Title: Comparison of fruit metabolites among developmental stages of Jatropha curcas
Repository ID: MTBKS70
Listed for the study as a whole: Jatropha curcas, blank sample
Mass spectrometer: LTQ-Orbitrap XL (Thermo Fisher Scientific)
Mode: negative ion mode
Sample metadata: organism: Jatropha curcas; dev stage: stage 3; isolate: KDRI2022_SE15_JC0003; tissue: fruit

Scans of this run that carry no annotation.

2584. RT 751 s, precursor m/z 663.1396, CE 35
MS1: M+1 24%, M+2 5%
mass = [331.077]
intensity = [1000]

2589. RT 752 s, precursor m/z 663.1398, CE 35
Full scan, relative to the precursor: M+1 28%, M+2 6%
mass = [331.035]
intensity = [1000]

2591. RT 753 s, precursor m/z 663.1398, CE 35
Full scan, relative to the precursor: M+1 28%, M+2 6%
mass = [331.062]
intensity = [1000]

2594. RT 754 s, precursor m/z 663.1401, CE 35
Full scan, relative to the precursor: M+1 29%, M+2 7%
mass = [331.021]
intensity = [1000]

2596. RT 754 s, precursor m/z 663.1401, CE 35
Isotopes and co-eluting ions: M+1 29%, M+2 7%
mass = [331.087, 332.161]
intensity = [1000, 40]

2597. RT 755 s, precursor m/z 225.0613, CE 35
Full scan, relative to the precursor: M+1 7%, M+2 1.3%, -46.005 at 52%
mass = [178.949]
intensity = [1000]

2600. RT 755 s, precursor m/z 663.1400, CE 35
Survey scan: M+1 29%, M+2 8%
mass = [331.085]
intensity = [1000]

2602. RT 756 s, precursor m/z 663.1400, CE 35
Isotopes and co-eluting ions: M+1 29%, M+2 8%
mass = [331.062, 332.040]
intensity = [1000, 121]

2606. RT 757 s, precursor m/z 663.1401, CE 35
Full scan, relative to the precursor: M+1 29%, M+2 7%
mass = [331.038]
intensity = [1000]

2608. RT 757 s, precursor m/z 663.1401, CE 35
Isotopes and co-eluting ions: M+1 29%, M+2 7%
mass = [331.088]
intensity = [1000]

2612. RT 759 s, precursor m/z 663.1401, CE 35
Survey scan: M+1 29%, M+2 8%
mass = [331.033]
intensity = [1000]

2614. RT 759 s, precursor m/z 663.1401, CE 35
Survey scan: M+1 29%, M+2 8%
mass = [331.024, 332.109]
intensity = [1000, 50]

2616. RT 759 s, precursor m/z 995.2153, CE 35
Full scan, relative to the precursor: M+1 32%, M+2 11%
mass = [540.401]
intensity = [1000]

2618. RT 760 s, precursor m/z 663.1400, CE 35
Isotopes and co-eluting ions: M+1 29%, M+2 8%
mass = [331.075]
intensity = [1000]

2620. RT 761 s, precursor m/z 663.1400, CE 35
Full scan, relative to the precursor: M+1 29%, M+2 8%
mass = [331.110, 332.148]
intensity = [1000, 94]

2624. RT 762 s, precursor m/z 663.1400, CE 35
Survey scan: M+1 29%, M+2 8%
mass = [331.040]
intensity = [1000]

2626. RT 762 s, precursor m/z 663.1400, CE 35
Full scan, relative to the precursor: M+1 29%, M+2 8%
mass = [331.066, 332.096]
intensity = [1000, 53]

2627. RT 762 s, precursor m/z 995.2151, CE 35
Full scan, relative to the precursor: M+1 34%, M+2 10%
mass = [663.219]
intensity = [1000]

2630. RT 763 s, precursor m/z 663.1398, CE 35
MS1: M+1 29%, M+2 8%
mass = [331.008]
intensity = [1000]

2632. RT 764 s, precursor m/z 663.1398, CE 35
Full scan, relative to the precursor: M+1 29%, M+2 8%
mass = [331.092, 332.133]
intensity = [1000, 40]

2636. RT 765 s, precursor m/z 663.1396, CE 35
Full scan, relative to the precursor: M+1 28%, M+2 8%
mass = [331.037]
intensity = [1000]

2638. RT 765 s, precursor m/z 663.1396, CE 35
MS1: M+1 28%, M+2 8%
mass = [331.076]
intensity = [1000]

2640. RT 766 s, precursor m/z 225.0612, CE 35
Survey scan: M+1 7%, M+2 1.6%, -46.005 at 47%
mass = [178.950]
intensity = [1000]

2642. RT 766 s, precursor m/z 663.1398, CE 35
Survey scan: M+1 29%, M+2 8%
mass = [331.013]
intensity = [1000]

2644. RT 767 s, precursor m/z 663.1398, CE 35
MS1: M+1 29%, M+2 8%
mass = [331.080, 332.144]
intensity = [1000, 34]

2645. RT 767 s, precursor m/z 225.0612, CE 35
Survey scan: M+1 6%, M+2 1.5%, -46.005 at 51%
mass = [178.972]
intensity = [1000]

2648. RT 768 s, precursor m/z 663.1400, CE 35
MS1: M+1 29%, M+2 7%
mass = [331.063]
intensity = [1000]

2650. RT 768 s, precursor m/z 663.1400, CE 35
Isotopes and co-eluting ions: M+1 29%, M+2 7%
mass = [331.055]
intensity = [1000]

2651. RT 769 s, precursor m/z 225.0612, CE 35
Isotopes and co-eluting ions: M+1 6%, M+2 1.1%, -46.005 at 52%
mass = [179.010]
intensity = [1000]

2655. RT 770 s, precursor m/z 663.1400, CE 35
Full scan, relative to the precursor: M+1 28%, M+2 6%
mass = [331.072]
intensity = [1000]

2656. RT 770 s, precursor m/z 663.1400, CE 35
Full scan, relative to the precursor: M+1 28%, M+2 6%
mass = [331.070, 332.159]
intensity = [1000, 417]

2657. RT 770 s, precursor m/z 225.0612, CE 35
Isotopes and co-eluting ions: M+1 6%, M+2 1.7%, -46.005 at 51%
mass = [178.952]
intensity = [1000]

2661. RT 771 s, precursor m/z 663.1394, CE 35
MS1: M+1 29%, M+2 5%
mass = [331.026]
intensity = [1000]

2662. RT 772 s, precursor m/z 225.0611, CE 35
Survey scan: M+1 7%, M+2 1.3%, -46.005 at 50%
mass = [178.988]
intensity = [1000]

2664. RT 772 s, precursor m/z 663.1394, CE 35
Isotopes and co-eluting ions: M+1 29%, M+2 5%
mass = [331.035, 332.033]
intensity = [938, 1000]

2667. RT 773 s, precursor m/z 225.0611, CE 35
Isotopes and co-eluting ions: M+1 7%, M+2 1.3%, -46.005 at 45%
mass = [179.043]
intensity = [1000]

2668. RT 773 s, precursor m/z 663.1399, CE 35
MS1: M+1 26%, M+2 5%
mass = [331.047]
intensity = [1000]

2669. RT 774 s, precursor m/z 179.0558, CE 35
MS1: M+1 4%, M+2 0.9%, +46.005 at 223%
mass = [71.055, 87.100, 89.036, 101.058, 113.083, 119.069, 124.979, 131.036, 135.036, 143.033, 149.156, 159.067, 160.949]
intensity = [58, 147, 751, 92, 146, 439, 40, 202, 121, 864, 106, 41, 1000]

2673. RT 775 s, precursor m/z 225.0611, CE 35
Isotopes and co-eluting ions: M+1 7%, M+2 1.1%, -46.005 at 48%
mass = [178.934]
intensity = [1000]

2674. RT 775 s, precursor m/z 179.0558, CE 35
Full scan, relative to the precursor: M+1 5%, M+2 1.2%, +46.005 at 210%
mass = [71.096, 87.055, 88.983, 98.976, 101.098, 106.881, 113.065, 117.120, 118.977, 124.992, 131.064, 134.946, 143.027, 148.964, 159.145, 160.990]
intensity = [79, 125, 689, 38, 82, 91, 185, 55, 348, 46, 178, 35, 809, 78, 58, 1000]
